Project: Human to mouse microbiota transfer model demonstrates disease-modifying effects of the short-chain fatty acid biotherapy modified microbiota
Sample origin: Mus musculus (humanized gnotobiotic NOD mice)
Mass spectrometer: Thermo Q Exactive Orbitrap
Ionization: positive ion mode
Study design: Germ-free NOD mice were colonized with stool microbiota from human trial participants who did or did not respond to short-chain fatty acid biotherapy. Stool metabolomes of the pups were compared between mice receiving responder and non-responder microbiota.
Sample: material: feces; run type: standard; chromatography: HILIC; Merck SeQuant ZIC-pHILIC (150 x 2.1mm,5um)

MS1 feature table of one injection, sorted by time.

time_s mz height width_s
1626 265.179 1.1e5 9
1626 257.159 1.0e5 7
1626 90.526 9.8e4 7
1626 333.167 9.6e4 7
1627 295.191 3.5e5 10
1627 244.191 3.5e5 12
1627 215.095 3.5e5 180
1627 99.971 3.0e5 100
1627 311.186 2.0e5 10
1627 246.206 1.5e5 9
1627 198.952 1.4e5 7
1627 125.108 1.3e5 8
1627 416.281 1.1e5 11
1628 212.074 6.8e5 75
1628 137.060 6.3e5 8
1628 126.103 5.9e5 7
1628 212.062 5.2e5 19
1628 212.123 5.0e5 7
1628 212.112 4.8e5 10
1628 168.999 2.8e5 9
1628 212.929 2.6e5 11
1628 88.075 2.3e5 12
1628 136.022 2.2e5 15
1628 98.071 2.1e5 8
1628 197.954 2.0e5 9
1628 142.098 1.8e5 6
1628 114.066 1.6e5 8
1628 116.082 1.5e5 7
1628 121.040 1.4e5 9
1628 230.175 1.4e5 10
1628 130.098 1.3e5 12
1628 121.065 1.2e5 9
1628 328.212 1.2e5 11
1628 137.046 1.1e5 8
1628 175.112 1.0e5 10
1628 361.176 9.6e4 6
1628 141.066 9.3e4 20
1628 134.081 9.3e4 4
1629 101.071 6.2e5 6
1629 290.906 3.7e5 10
1629 128.118 3.7e5 6
1629 85.076 3.4e5 8
1629 167.034 2.6e5 9
1629 124.087 2.6e5 17
1629 191.999 2.4e5 8
1629 140.082 2.4e5 14
1629 145.134 2.2e5 8
1629 281.128 2.0e5 8
1629 87.092 1.8e5 4
1629 276.929 1.7e5 8
1629 262.144 1.7e5 11
1629 111.092 1.6e5 5
1629 143.118 1.5e5 9
1629 293.175 1.5e5 9
1629 294.182 1.3e5 8
1629 243.196 1.2e5 9
1629 209.092 1.2e5 4
1629 141.103 1.0e5 14
1630 179.107 4.4e5 148
1630 273.076 2.2e5 7
1630 352.909 2.0e5 9
1630 107.967 1.5e5 11
1630 159.113 1.4e5 5
1630 270.976 1.2e5 4
1630 196.134 1.1e5 17
1630 139.098 1.0e5 7
1630 225.185 9.8e4 6
1630 115.076 9.2e4 9
1630 118.050 9.0e4 11
1630 269.977 6.3e5 6
1630 182.082 2.1e5 8
1630 275.932 2.0e5 9
1630 141.114 1.7e5 45
1630 132.066 1.1e5 7
1631 177.092 1.3e5 39
1631 474.894 1.3e5 7
1631 138.055 1.1e5 14
1631 295.973 1.1e5 8
1632 391.961 3.7e5 8
1632 314.983 2.1e5 8
1632 317.029 1.9e5 11
1632 191.180 1.8e5 5
1632 236.007 1.5e5 5
1632 225.150 1.2e5 5
1632 176.962 1.2e5 8
1633 276.161 6.5e5 7
1633 154.098 1.4e5 10
1634 195.102 5.1e5 227
1634 318.939 4.7e5 10
1634 312.987 2.6e5 7
1634 400.888 2.1e5 7
1634 257.150 1.8e5 9
1634 183.102 1.6e5 11
1634 379.296 1.5e5 7
1634 213.149 1.4e5 8
1635 174.001 2.2e5 7
1635 119.086 1.7e5 8
1636 271.227 6.3e5 24
1636 339.252 3.4e5 5
1636 167.107 2.2e5 7
